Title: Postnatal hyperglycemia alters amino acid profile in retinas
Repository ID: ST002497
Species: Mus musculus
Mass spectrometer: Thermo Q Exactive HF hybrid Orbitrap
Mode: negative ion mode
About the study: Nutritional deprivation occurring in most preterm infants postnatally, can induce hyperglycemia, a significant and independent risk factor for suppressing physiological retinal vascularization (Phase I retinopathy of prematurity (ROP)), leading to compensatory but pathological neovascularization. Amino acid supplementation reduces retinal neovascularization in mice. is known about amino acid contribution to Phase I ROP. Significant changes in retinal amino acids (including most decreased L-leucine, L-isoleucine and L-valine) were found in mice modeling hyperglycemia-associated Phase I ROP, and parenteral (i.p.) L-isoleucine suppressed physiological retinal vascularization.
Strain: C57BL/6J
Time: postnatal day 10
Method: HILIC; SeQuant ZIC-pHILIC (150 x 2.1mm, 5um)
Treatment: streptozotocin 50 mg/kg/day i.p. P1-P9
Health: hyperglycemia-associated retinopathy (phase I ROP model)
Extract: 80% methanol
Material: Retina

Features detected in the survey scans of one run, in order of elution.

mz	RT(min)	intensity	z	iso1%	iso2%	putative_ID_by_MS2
187.041	7.09	6.9e6	1	6	1
186.044	7.09	1.6e6	-	-	-
157.012	7.09	7.7e5	1	6	-
315.033	7.09	3.0e5	1	9	-
91.039	7.11	7.1e5	-	-	-
288.986	7.11	4.9e5	-	-	-
235.082	7.11	2.8e5	-	-	-
146.045	7.11	2.8e5	-	-	-
87.008	7.13	3.3e5	-	-	-
71.013	7.13	1.8e5	-	-	-
172.957	7.17	3.9e5	-	-	-
197.005	7.17	2.1e5	-	-	-
152.001	7.24	2.4e5	-	-	-
235.953	7.30	3.3e5	-	-	-
146.965	7.33	3.0e6	-	-	-
164.071	7.35	5.9e5	-	-	-
111.019	7.35	5.6e5	1	3	-
306.057	7.35	5.5e5	1	7	-
243.062	7.35	2.6e5	-	-	-
89.038	7.35	2.2e5	-	-	-
130.086	7.39	5.1e6	1	6	-
137.103	7.39	1.0e6	-	-	-
217.082	7.39	6.9e5	1	9	-
116.034	7.39	2.6e5	1	4	-
103.014	7.42	2.1e6	1	2	-
280.078	7.42	2.3e5	1	9	-
123.987	7.45	2.3e5	-	-	-
598.150	7.49	1.9e5	1	21	6
330.069	7.54	2.9e6	1	9	1
202.108	7.54	1.9e5	1	12	-
119.034	7.57	4.2e5	1	6	12
266.993	7.57	3.2e5	1	10	-
264.108	7.57	2.4e5	-	-	-
92.024	7.60	2.5e5	-	-	-
128.034	7.62	1.1e7	1	5	-
268.070	7.62	5.6e5	1	7	11
470.189	7.62	3.7e5	1	23	-
267.073	7.64	5.2e7	1	11	1
135.030	7.64	1.0e7	1	5	-
535.154	7.64	3.3e6	1	20	3	C20H23N8O10-
396.115	7.64	3.7e5	1	19	-
289.055	7.67	2.5e5	1	13	-
160.060	7.69	3.9e5	1	7	-
351.055	7.69	2.2e5	1	13	-
266.995	7.74	3.2e5	-	-	-
384.152	7.81	2.1e5	1	15	-
137.103	7.84	9.7e5	-	-	-
187.071	7.88	1.6e6	1	6	-
178.071	7.88	9.8e5	1	5	-
116.070	7.88	5.7e5	1	5	-
144.029	7.93	9.7e5	1	5	-
126.018	7.93	4.1e5	1	5	-
126.904	7.96	1.4e6	-	-	-
215.837	7.96	2.6e5	-	-	-
176.001	8.01	2.4e5	1	5	5
146.045	8.03	5.5e6	1	5	84
116.034	8.03	2.0e5	1	5	-
154.056	8.06	9.8e5	-	-	-
137.034	8.06	9.6e5	1	5	-
119.034	8.06	3.1e5	1	3	-
429.154	8.06	2.8e5	1	24	4
203.082	8.09	1.0e7	1	12	-
407.172	8.09	2.4e5	1	22	-
124.990	8.13	6.1e6	1	2	4
189.039	8.13	5.3e6	1	7	1
225.064	8.15	4.4e5	1	10	-
185.021	8.19	1.4e6	1	4	1
317.018	8.19	2.1e5	1	9	5
377.048	8.24	2.1e5	1	10	-
189.076	8.24	2.1e5	1	7	-
171.065	8.26	1.9e5	1	7	-
155.045	8.28	9.5e5	1	6	-
242.078	8.38	1.8e6	1	9	1
110.035	8.40	2.7e5	-	-	-
111.007	8.40	2.4e5	-	-	-
151.025	8.43	4.5e6	1	5	-
243.062	8.55	1.5e6	1	9	1
163.060	8.55	4.5e5	1	5	-
173.056	8.63	1.9e5	1	7	-
150.041	8.65	6.0e6	1	5	-
323.073	8.65	2.2e5	1	12	-
133.014	8.65	1.9e5	1	5	-
191.019	8.68	6.6e6	1	6	1
129.018	8.68	3.3e6	1	5	1
383.046	8.68	3.1e5	1	12	4
172.023	8.70	4.2e5	1	4	-
152.995	8.70	3.4e5	1	3	-
172.957	8.86	4.8e5	-	-	-
116.070	8.97	3.7e6	1	5	-
122.084	8.97	6.3e5	-	-	-
179.055	9.02	2.4e6	1	5	1
304.066	9.02	2.9e5	-	-	-
282.084	9.04	1.2e7	1	11	1	Guanosine, C10H13N5O5 [M-H]-
565.176	9.04	5.4e5	1	21	4
88.039	9.14	6.5e5	1	2	-
131.045	9.14	4.3e5	1	3	-
149.044	9.14	3.0e5	1	4	-
114.055	9.24	8.1e6	1	5	-
120.069	9.24	4.2e5	-	-	-
189.039	9.26	1.8e5	1	8	-
254.015	9.28	6.0e5	-	-	-
142.997	9.34	3.0e5	1	4	-
106.040	9.37	1.4e6	1	4	-
202.048	9.37	6.6e5	1	8	-
107.035	9.37	4.6e5	-	-	-
167.012	9.37	3.7e5	-	-	-
354.031	9.39	8.8e5	1	6	7
372.093	9.39	7.7e5	1	15	2
354.083	9.39	4.5e5	1	15	-
383.122	9.42	2.9e6	1	17	2
361.140	9.42	1.6e6	1	17	2
180.022	9.42	2.5e5	-	-	-
586.178	9.42	2.1e5	1	27	8
132.029	9.42	2.1e5	-	-	-
393.149	9.42	1.9e5	1	12	-
180.065	9.45	3.0e7	1	10	-
190.093	9.45	1.3e6	-	-	-
163.039	9.45	2.0e5	1	10	-
287.052	9.47	1.3e6	1	10	2
111.019	9.47	2.5e5	1	4	-
387.141	9.52	3.0e5	1	19	-
135.029	9.55	1.4e7	1	4	1
327.056	9.59	1.0e6	1	9	2
341.171	9.59	4.2e5	1	16	-
206.066	9.62	2.2e5	1	7	-
167.020	9.64	9.9e5	1	4	-
222.097	9.74	2.7e6	1	7	1
101.023	9.74	1.0e6	1	3	-
133.013	9.76	3.2e5	1	4	-
158.045	9.76	2.7e5	1	6	-
220.118	9.76	2.1e5	1	9	-
245.043	9.80	2.2e6	1	6	1
149.044	9.80	2.5e5	1	5	-
163.024	9.82	2.4e5	1	5	-
179.055	9.87	5.9e5	1	5	1
315.093	9.87	2.0e5	1	8	-
383.114	9.89	3.9e5	1	14	4
307.067	9.89	3.0e5	1	11	-
123.901	9.91	3.2e5	-	-	-
320.092	9.96	3.2e5	1	11	4
215.032	10.01	2.2e6	1	6	32
258.982	10.08	3.9e5	1	6	98
102.055	10.10	3.9e5	1	4	-
214.782	10.10	2.1e5	-	-	-
270.945	10.12	1.9e6	1	5	95
165.039	10.15	1.4e6	1	4	1
78.918	10.15	7.3e5	-	-	-
145.013	10.17	1.3e6	1	5	1
80.916	10.17	8.4e5	-	-	-
132.867	10.17	4.3e5	-	-	-
92.927	10.19	5.7e5	-	-	-
208.934	10.19	4.4e5	-	-	-
290.088	10.19	3.2e5	1	12	-
96.968	10.21	1.1e7	1	1	36
227.999	10.21	9.8e5	-	-	-
170.832	10.21	7.8e5	1	4	53
226.012	10.21	7.5e5	-	-	-
99.007	10.21	5.6e5	1	3	-
168.835	10.21	5.0e5	-	-	-
189.003	10.21	4.6e5	1	6	-
326.064	10.21	4.5e5	1	12	33
94.924	10.21	3.8e5	-	-	-
236.962	10.21	3.0e5	-	-	-
238.960	10.21	2.9e5	-	-	-
228.009	10.21	2.3e5	-	-	-
134.864	10.21	2.0e5	-	-	-
117.018	10.21	1.8e5	-	-	-
226.996	10.24	1.6e7	1	0	35
157.036	10.24	3.6e6	1	4	1
208.985	10.24	8.9e5	1	6	31
193.012	10.24	7.7e5	1	4	31
173.008	10.24	5.0e5	-	-	-
142.997	10.24	4.9e5	1	5	-
111.007	10.24	3.7e5	1	5	-
260.997	10.24	1.9e5	-	-	-
106.040	10.26	7.1e5	1	5	-
217.048	10.29	1.9e6	1	5	32
308.098	10.29	5.2e5	1	12	4
146.045	10.29	4.9e5	1	4	-
288.120	10.31	1.8e5	1	15	-
115.002	10.33	2.4e5	-	-	-
107.035	10.37	2.0e5	-	-	-
197.807	10.40	5.2e5	-	-	-
195.810	10.40	3.9e5	-	-	-
199.804	10.40	2.2e5	-	-	-
181.071	10.42	1.4e6	1	6	1
123.901	10.44	3.2e5	-	-	-
275.054	10.44	2.4e5	-	-	-
195.050	10.54	6.5e6	1	6	1
387.078	10.54	3.5e5	1	13	2
172.072	10.54	2.1e5	1	5	-
254.015	10.59	6.4e5	1	6	2
165.039	10.64	2.5e6	1	4	1
282.065	10.69	3.2e5	1	9	4
189.003	10.69	2.4e5	-	-	-
181.028	10.71	1.2e6	1	4	4
71.013	10.71	4.8e5	-	-	-
209.029	10.71	3.6e5	1	6	-
101.023	10.71	3.0e5	1	5	-
526.119	10.71	2.4e5	1	18	-
